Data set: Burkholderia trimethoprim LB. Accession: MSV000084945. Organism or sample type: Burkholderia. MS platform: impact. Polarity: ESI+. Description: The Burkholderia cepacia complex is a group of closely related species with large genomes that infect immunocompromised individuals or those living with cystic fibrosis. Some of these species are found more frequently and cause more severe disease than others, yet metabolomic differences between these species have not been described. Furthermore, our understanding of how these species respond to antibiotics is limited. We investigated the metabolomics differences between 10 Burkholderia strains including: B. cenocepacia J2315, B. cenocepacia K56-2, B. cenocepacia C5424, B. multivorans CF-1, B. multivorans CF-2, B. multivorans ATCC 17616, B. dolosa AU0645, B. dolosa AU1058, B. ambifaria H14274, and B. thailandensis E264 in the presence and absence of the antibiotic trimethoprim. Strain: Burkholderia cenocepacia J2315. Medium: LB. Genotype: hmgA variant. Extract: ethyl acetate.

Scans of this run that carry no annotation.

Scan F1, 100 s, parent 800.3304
280.0969 (999), 281.0993 (76), 282.0926 (23), 345.0765 (70), 363.0884 (42), 410.1550 (112), 410.6570 (52), 540.2136 (259), 540.7155 (158), 541.2195 (82)

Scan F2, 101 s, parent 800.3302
261.1249 (25), 280.0967 (999), 281.1002 (71), 283.1055 (36), 345.0761 (62), 363.0853 (40), 410.1560 (123), 410.6569 (43), 540.2131 (263), 540.7132 (179), 541.2147 (77), 541.7125 (24)

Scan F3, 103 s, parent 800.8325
261.1229 (23), 280.0965 (999), 281.0986 (64), 283.1058 (41), 345.0756 (63), 363.0883 (39), 410.1535 (71), 410.6555 (45), 540.2120 (243), 540.7133 (164), 541.2110 (79), 605.1902 (22)

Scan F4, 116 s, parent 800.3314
261.1235 (22), 280.0966 (999), 281.0992 (65), 282.0930 (21), 345.0754 (62), 363.0866 (25), 410.1552 (88), 410.6562 (46), 540.2127 (220), 540.7142 (147), 541.2153 (61), 541.7147 (16), 605.1915 (17), 670.2729 (13)

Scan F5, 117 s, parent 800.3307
261.1239 (19), 280.0967 (999), 281.0992 (71), 282.0936 (20), 283.1055 (21), 345.0757 (43), 363.0870 (15), 410.1553 (93), 410.6562 (41), 411.1557 (12), 540.2121 (218), 540.7133 (149), 541.2142 (60), 605.1921 (13)

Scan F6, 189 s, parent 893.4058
313.1272 (999), 314.1295 (171), 331.1364 (122), 603.2638 (188), 604.2668 (49)

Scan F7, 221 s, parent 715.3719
84.9598 (41), 249.0912 (53), 264.1018 (65), 267.1013 (66), 295.0961 (970), 296.0994 (166), 313.1063 (999), 314.1101 (154), 331.1179 (405), 332.1193 (53), 505.2320 (668), 506.2357 (201), 523.2430 (202), 524.2431 (47)

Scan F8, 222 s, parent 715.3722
84.9589 (43), 249.0896 (58), 264.1001 (119), 267.1008 (63), 295.0960 (999), 296.0991 (113), 313.1069 (912), 314.1117 (154), 331.1177 (470), 332.1215 (62), 505.2317 (585), 506.2371 (178), 523.2444 (190)

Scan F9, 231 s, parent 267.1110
247.1089 (68), 256.1141 (177), 256.6152 (37), 267.1100 (999)

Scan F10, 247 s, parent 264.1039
120.0795 (77), 154.0744 (73), 219.0912 (150), 245.1273 (54), 247.0877 (54), 262.0972 (62), 264.1038 (999)

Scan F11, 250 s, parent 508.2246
245.1280 (70), 264.1017 (706), 265.1049 (65), 267.1100 (999), 268.1125 (56), 283.0764 (32), 291.1454 (53), 301.0862 (34), 386.1622 (72), 386.6648 (36)

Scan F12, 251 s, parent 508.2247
245.1275 (85), 264.1018 (728), 265.1013 (59), 267.1100 (999), 268.1124 (56), 283.0748 (59), 291.1446 (92), 386.1642 (55), 386.6649 (38)
